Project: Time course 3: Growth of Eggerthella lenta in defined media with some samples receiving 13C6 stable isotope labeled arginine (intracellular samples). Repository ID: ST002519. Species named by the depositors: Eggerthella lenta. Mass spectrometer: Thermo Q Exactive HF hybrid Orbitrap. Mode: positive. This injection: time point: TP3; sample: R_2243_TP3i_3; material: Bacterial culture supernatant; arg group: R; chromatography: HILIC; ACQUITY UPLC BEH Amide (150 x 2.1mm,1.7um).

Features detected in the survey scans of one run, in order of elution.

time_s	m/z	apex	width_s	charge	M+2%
591	64.0159	6.0e4	7	-	-
591	157.0838	5.4e4	12	-	-
591	220.8917	3.9e4	8	-	-
591	291.9070	1.3e5	11	-	-
591	231.1303	7.6e4	14	-	-
591	195.1236	5.1e4	17	-	-
591	160.0311	3.9e4	9	-	-
591	518.3185	3.9e4	3	-	-
592	198.1815	1.7e5	3	-	-
592	91.0543	6.5e4	13	-	-
593	60.0447	4.0e5	5	-	-
593	216.0809	1.4e5	21	-	-
593	122.0813	1.0e5	6	-	-
593	608.0903	6.0e4	3	-	-
593	87.0918	2.4e5	6	-	-
593	294.9508	1.0e5	2	-	-
593	130.0501	8.0e4	27	-	-
593	118.0692	5.6e4	9	-	-
593	157.0610	5.4e4	7	-	-
593	534.9752	5.0e4	2	-	-
593	134.0813	5.0e4	8	-	-
594	263.0135	6.0e5	4	-	-
594	176.1034	3.4e5	4	-	-
594	181.1391	2.4e5	5	-	-
594	176.1164	2.3e5	4	-	-
594	138.1142	1.4e5	3	-	-
594	159.0766	1.2e5	5	-	-
594	121.0875	1.0e5	4	-	-
594	265.0090	5.6e4	3	-	-
595	110.0715	1.7e5	4	-	-
595	60.2578	1.4e5	3	-	-
595	60.2568	1.3e5	3	-	-
595	481.0560	7.7e4	3	-	-
595	158.0926	6.2e4	4	-	-
595	214.0436	5.9e4	12	-	-
595	228.2324	4.4e4	9	-	-
595	122.0273	4.2e4	4	-	-
595	214.0294	2.8e5	4	-	-
595	196.1805	1.7e5	26	-	-
595	215.1052	1.2e5	11	-	-
595	158.0347	5.7e4	12	-	-
596	214.0499	7.1e4	4	-	-
596	214.2100	5.4e4	11	-	-
596	218.1535	4.8e4	28	-	-
596	198.1770	2.1e5	9	-	-
596	215.0776	4.6e4	4	-	-
597	60.0447	4.1e5	3	-	-
597	214.0333	3.6e5	28	-	-
597	214.1089	3.6e5	12	-	-
597	234.9478	6.5e4	6	-	-
597	196.1205	6.4e4	16	-	-
597	137.9834	5.7e4	2	-	-
597	196.1870	5.4e4	11	-	-
598	214.1191	1.6e5	13	-	-
598	139.0504	5.6e4	39	-	-
599	114.0664	1.4e5	3	-	-
599	142.9388	8.2e4	7	-	-
599	198.1960	6.5e4	5	-	-
600	90.0551	6.2e5	10	-	-
600	74.0602	1.8e5	14	-	-
600	61.0399	1.8e5	12	-	-
600	200.0740	6.1e4	6	-	-
600	195.1223	4.6e4	8	-	-
600	87.0918	2.1e5	17	-	-
600	119.0857	6.0e4	5	-	-
600	196.1513	4.6e4	8	-	-
601	214.9774	1.1e5	7	-	-
601	214.1364	6.6e4	7	-	-
602	86.0602	2.0e5	6	-	-
602	216.0810	1.3e5	10	-	-
602	196.1836	7.8e4	15	-	-
603	291.9069	8.2e4	24	-	-
604	214.1122	1.9e5	17	-	-
604	217.0980	7.8e4	36	-	-
604	196.1174	6.1e4	4	-	-
604	236.9569	5.0e4	20	-	-
604	228.2329	4.8e4	8	-	-
605	120.1036	3.7e5	6	-	-
605	196.1597	2.1e5	28	-	-
605	313.0164	2.0e5	7	-	-
605	214.0604	1.1e5	6	-	-
605	140.9619	8.2e4	29	-	-
605	213.9752	6.1e4	47	-	-
605	106.0500	5.4e4	9	-	-
605	348.8584	5.1e4	10	-	-
605	181.9883	5.0e4	26	-	-
605	159.0267	5.0e4	7	-	-
605	192.1018	4.7e4	30	-	-
605	118.0886	4.3e4	10	-	-
605	584.8606	4.1e4	6	-	-
605	188.1291	3.9e4	6	-	-
605	60.0447	4.6e5	11	-	-
605	88.0758	2.2e5	17	-	-
606	214.0671	2.6e5	11	-	-
606	213.2078	1.2e5	23	-	-
606	214.2038	5.2e4	26	-	-
606	213.9683	4.3e4	10	-	-
607	78.0423	6.5e4	10	-	-
607	214.0458	5.7e4	10	-	-
608	158.0203	5.5e4	5	-	-
608	220.1706	5.0e4	19	-	-
608	195.1226	4.7e4	10	-	-
608	214.0511	9.3e4	8	-	-
608	232.1147	5.0e4	6	-	-
609	61.0399	2.0e5	9	-	-
610	95.0493	4.6e5	15	-	-
610	128.0194	8.6e4	28	-	-
610	105.0449	2.2e5	46	-	-
610	110.0088	1.4e5	22	1	-
610	197.1685	8.0e4	14	-	-
611	214.1478	3.7e5	36	-	-
611	151.0355	1.8e5	22	-	-
611	125.9864	1.4e5	9	-	-
611	142.9483	1.2e5	22	-	-
611	198.1957	6.3e4	6	-	-
612	119.0856	7.9e4	4	-	-
613	234.9564	7.4e4	49	-	-
613	158.0195	6.3e4	24	-	-
613	214.3116	4.3e4	7	-	-
614	86.0602	2.3e5	12	-	-
614	214.0520	9.4e4	7	-	-
614	370.8403	4.0e4	20	-	-
614	214.1191	1.1e5	3	-	-
614	215.0807	8.7e4	7	-	-
614	196.1524	5.9e4	20	-	-
615	214.1054	5.2e5	86	-	-
615	214.1510	2.2e5	11	-	-
615	119.0856	6.7e4	7	-	-
615	132.1045	6.1e4	14	-	-
615	118.0675	5.2e4	23	-	-
615	157.0196	4.0e4	27	-	-
615	195.1231	3.9e4	5	-	-
616	88.0758	2.3e5	4	-	-
616	106.0499	5.2e4	9	-	-
616	214.0298	3.4e5	5	-	-
616	173.1284	4.6e4	17	-	-
616	215.1505	4.1e4	18	-	-
617	215.1041	1.1e5	9	-	-
617	60.0446	4.7e5	4	-	-
617	61.0399	1.9e5	4	-	-
617	220.8916	6.0e4	29	-	-
618	90.0551	6.1e5	5	-	-
618	70.0653	2.5e5	9	-	-
618	86.0602	2.2e5	9	-	-
618	84.9598	1.7e5	9	-	-
618	196.1799	1.6e5	9	-	-
618	216.0808	1.4e5	6	1	-
618	233.1221	7.1e4	11	-	-
618	195.1231	4.8e4	5	-	-
618	190.1231	4.6e4	66	-	-
619	214.9770	1.1e5	18	-	-
619	196.2201	6.8e4	47	-	-
619	106.0499	4.8e4	9	-	-
619	197.1684	8.7e4	8	-	-
619	215.1514	3.9e4	14	-	-
621	60.0446	4.7e5	3	-	-
621	214.2047	5.1e4	5	-	-
621	61.0399	2.1e5	5	-	-
621	196.1836	7.8e4	3	-	-
621	78.0423	6.5e4	6	-	-
622	214.1428	1.4e5	3	-	-
622	214.1192	6.8e4	5	-	-
623	84.9598	3.3e5	5	-	-
623	214.2114	4.5e4	11	-	-
623	214.1506	1.9e5	6	-	-
623	196.1528	5.0e4	7	-	-
624	64.0159	6.3e4	79	-	-
625	214.0740	6.2e5	27	1	-
625	95.0493	4.6e5	14	-	-
625	87.0918	1.8e5	16	-	-
625	214.0606	1.3e5	14	-	-
625	215.0350	5.2e4	61	-	-
625	195.1233	4.8e4	14	-	-
625	198.1770	2.4e5	5	-	-
626	197.1680	8.2e4	20	-	-
626	106.0499	5.5e4	8	-	-
627	74.0602	2.2e5	7	-	-
627	214.1262	6.5e4	9	-	-
628	60.0446	4.5e5	8	-	-
628	196.1803	1.7e5	16	-	-
628	119.0857	8.4e4	21	-	-
628	198.1956	6.4e4	14	-	-
628	159.0267	6.0e4	11	-	-
628	132.1075	5.9e4	3	-	-
628	132.1060	5.9e4	5	-	-
628	200.1641	4.0e4	19	-	-
629	215.1047	1.5e5	17	-	-
629	231.1303	7.7e4	4	-	-
630	213.9683	4.0e4	7	-	-
630	204.9186	4.0e4	28	-	-
631	61.0399	2.4e5	7	-	-
631	185.0231	4.2e4	22	-	-
631	60.0446	4.9e5	5	-	-
631	218.1534	5.3e4	37	-	-
631	298.8781	5.1e4	34	-	-
632	90.0551	5.8e5	15	-	-
632	214.0334	3.8e5	17	-	-
632	70.0653	2.6e5	15	-	-
632	198.1769	2.6e5	8	-	-
632	74.0601	2.2e5	8	-	-
632	130.0501	1.2e5	63	-	-
632	158.0194	5.6e4	12	-	-
632	228.2322	4.4e4	30	-	-
632	218.9839	4.2e4	6	-	-
633	196.1657	3.4e5	5	1	-
633	196.1524	7.1e4	7	-	-
633	198.1815	1.8e5	5	-	-
633	216.0809	1.3e5	5	1	-
634	72.0810	5.1e5	6	-	-
635	214.0707	4.0e5	7	-	-
635	78.0423	6.2e4	10	-	-
635	143.9970	2.6e5	28	-	-
635	88.9527	4.4e4	12	-	-
635	200.1642	3.9e4	5	-	-
636	167.0130	4.4e5	29	-	-
637	200.0745	6.6e4	80	-	-
637	214.0465	6.1e4	15	-	-
637	215.1504	4.2e4	10	-	-
637	192.1018	4.1e4	13	-	-
637	61.0399	2.4e5	12	-	-
637	196.1191	6.0e4	26	-	-
637	230.8903	5.6e4	11	-	-
637	152.9474	4.2e4	27	-	-
638	159.0266	4.9e4	7	-	-
639	60.0446	5.6e5	16	-	-
639	214.1092	4.2e5	4	-	-
639	215.1042	1.3e5	20	-	-
639	231.1303	8.1e4	7	-	-
639	196.1869	5.6e4	16	-	-
639	214.1194	5.6e4	6	-	-
640	90.0551	6.4e5	8	-	-
640	136.0620	1.9e5	58	-	-
640	195.1230	5.4e4	5	-	-
640	91.0543	5.0e4	11	-	-
640	106.0500	4.6e4	8	-	-
640	109.0762	4.2e4	45	-	-
640	118.0678	4.8e4	22	-	-
641	214.1451	3.5e5	11	-	-
641	214.1121	2.3e5	5	-	-
641	159.0266	4.9e4	3	-	-
642	196.1616	2.4e5	20	-	-
642	214.0637	1.7e5	4	-	-
642	215.0774	6.7e4	4	-	-
642	209.0924	5.0e4	60	-	-
642	213.9722	4.6e4	6	-	-
643	77.0374	8.8e4	15	-	-
643	88.0758	2.5e5	30	-	-
643	198.1770	2.4e5	11	-	-
643	214.1260	8.7e4	6	-	-
643	214.0503	5.7e4	5	-	-
644	95.0493	5.4e5	21	-	-
644	196.1562	8.9e4	3	-	-
644	231.1298	6.0e4	6	-	-
644	159.0266	4.2e4	3	-	-
644	214.1294	1.1e5	19	-	-
644	271.9172	8.4e4	32	-	-
644	177.9580	7.5e4	29	-	-
644	158.0201	6.6e4	23	-	-
644	214.3127	4.5e4	5	-	-
645	120.1036	4.3e5	62	-	-
645	74.0602	2.5e5	13	-	-
645	70.0653	2.4e5	14	-	-
645	196.1594	2.0e5	42	-	-
645	214.1203	1.6e5	7	-	-
645	214.1392	9.7e4	5	-	-
645	562.8464	4.5e4	8	-	-
646	86.0602	2.7e5	28	-	-
646	61.0399	2.4e5	8	-	-
646	213.2075	1.1e5	5	-	-
646	214.9777	1.1e5	6	-	-
646	214.0568	9.1e4	17	-	-
646	149.0235	5.1e4	79	-	-
646	195.1228	4.6e4	9	-	-
646	182.1905	4.2e4	41	-	-
646	214.0673	2.9e5	8	-	-
646	196.1803	1.5e5	13	-	-
646	197.1684	8.2e4	19	-	-
646	159.0266	4.9e4	5	-	-
646	518.3185	4.2e4	9	-	-
647	215.0804	9.2e4	11	-	-
647	140.9973	4.1e4	10	-	-
648	119.0857	8.4e4	7	-	-
648	213.9759	5.8e4	9	-	-
649	214.0352	2.3e5	3	-	-
649	196.2206	6.1e4	13	-	-
649	214.2109	5.7e4	19	-	-
649	215.0773	5.4e4	3	-	-
649	113.9639	2.5e5	40	-	-
649	196.1551	8.6e4	8	-	-
650	196.1805	1.8e5	8	-	-
650	138.0916	1.0e5	32	-	-
650	158.0343	4.9e4	7	-	-
650	213.9669	4.8e4	11	-	-
650	518.3180	4.1e4	9	-	-
651	100.9322	4.4e4	4	-	-
653	84.9598	6.0e5	3	-	-
653	159.0267	6.2e4	9	-	-
653	213.9730	5.7e4	7	-	-
655	88.0758	2.1e5	6	-	-
655	214.2044	5.9e4	48	-	-
655	197.1663	4.7e4	15	-	-
655	60.0446	5.1e5	6	-	-
655	214.0399	5.0e4	5	-	-
655	152.9475	4.6e4	5	-	-
655	606.3705	4.3e4	5	-	-
655	106.0499	4.2e4	11	-	-
656	214.0484	5.1e4	3	-	-
657	214.1156	1.6e5	7	-	-
657	136.0620	1.5e5	9	-	-
657	214.2104	6.7e4	9	-	-
657	132.1045	5.2e4	10	-	-
657	562.8458	3.9e4	16	-	-
657	214.0603	1.4e5	15	-	-
657	196.1837	5.7e4	8	-	-
658	214.9770	1.0e5	3	-	-
658	213.2075	9.3e4	6	-	-
658	214.1396	8.1e4	5	-	-
658	119.0856	8.0e4	10	-	-
658	214.1259	5.6e4	6	-	-
658	214.0326	3.9e5	20	-	-
658	198.1770	2.6e5	16	-	-
658	88.0758	2.2e5	6	-	-
658	196.1204	6.3e4	24	-	-
658	197.1683	6.2e4	6	-	-
659	86.0602	3.5e5	9	-	-
659	159.0267	5.5e4	10	-	-
659	196.1852	5.3e4	11	-	-
660	95.0493	5.7e5	17	-	-
660	60.0446	6.2e5	6	-	-
660	214.1487	4.0e5	9	1	-
660	214.0638	1.3e5	5	-	-
660	216.0735	6.4e4	11	-	-
660	196.2213	6.2e4	22	-	-
660	291.9071	4.1e4	7	-	-
660	220.1706	3.9e4	9	-	-
661	213.9757	5.9e4	12	-	-
662	214.1123	2.4e5	7	-	-
663	86.0602	2.8e5	3	-	-
663	214.0296	3.2e5	11	-	-
663	213.8690	4.1e4	5	-	-
663	159.1212	4.0e4	44	-	-
664	60.0446	4.7e5	3	-	-
664	196.1804	1.3e5	3	-	-
664	231.1303	6.3e4	5	-	-
665	74.0602	2.7e5	11	-	-
665	70.0653	2.5e5	18	-	-
665	158.0240	1.2e5	9	-	-
666	86.0601	2.9e5	3	-	-
666	196.1616	1.9e5	8	-	-
667	198.1770	2.4e5	11	-	-
667	140.9964	8.7e4	10	-	-
667	94.0653	4.4e4	13	-	-
667	291.9070	4.5e4	18	-	-
668	72.0811	4.1e5	6	-	-
668	215.0807	1.2e5	14	-	-
668	60.0447	5.3e5	8	1	-
668	119.0856	6.6e4	5	-	-
670	88.0758	2.5e5	18	-	-
670	84.0445	1.3e5	46	-	-
670	100.0394	1.2e5	65	-	-
670	216.0735	7.0e4	6	-	-
670	128.1072	5.1e4	26	-	-
670	200.1642	4.0e4	12	-	-
670	215.1051	1.1e5	8	-	-
670	214.9775	9.6e4	3	-	-
670	214.1275	6.2e4	8	-	-
670	287.8890	4.9e4	59	-	-
672	90.0551	6.0e5	5	-	-
672	198.1815	1.5e5	9	-	-
672	101.0792	1.5e5	112	-	-
672	159.0268	6.5e4	8	-	-
672	86.0602	3.8e5	8	-	-
672	113.9639	2.8e5	35	-	-
672	136.0620	1.8e5	17	-	-
672	104.0707	1.6e5	51	-	-
672	196.1802	1.5e5	14	-	-
672	84.0809	1.5e5	50	-	-
672	139.9635	1.2e5	62	-	-
673	216.0811	1.6e5	40	-	-
673	121.9664	1.4e5	18	-	-
673	197.1681	7.8e4	18	-	-
673	106.0499	5.4e4	9	-	-
674	61.0399	2.9e5	22	-	-
674	218.0845	4.0e4	13	-	-
674	60.0447	5.2e5	5	-	-
674	215.1036	1.1e5	17	-	-
674	198.1949	5.5e4	11	-	-
674	223.0545	3.9e4	8	-	-
677	213.9692	5.4e4	7	-	-
678	78.0423	5.6e4	11	-	-
678	60.0446	5.6e5	5	-	-
678	196.1836	7.4e4	14	-	-
678	197.1682	7.2e4	9	-	-
679	214.1477	3.8e5	7	1	-
679	86.0601	3.7e5	5	-	-
679	214.9717	1.7e5	15	-	-
679	213.2131	1.6e5	16	-	-
679	104.0707	1.5e5	8	-	-
679	214.2114	5.8e4	14	-	-
679	106.0498	4.3e4	7	-	-
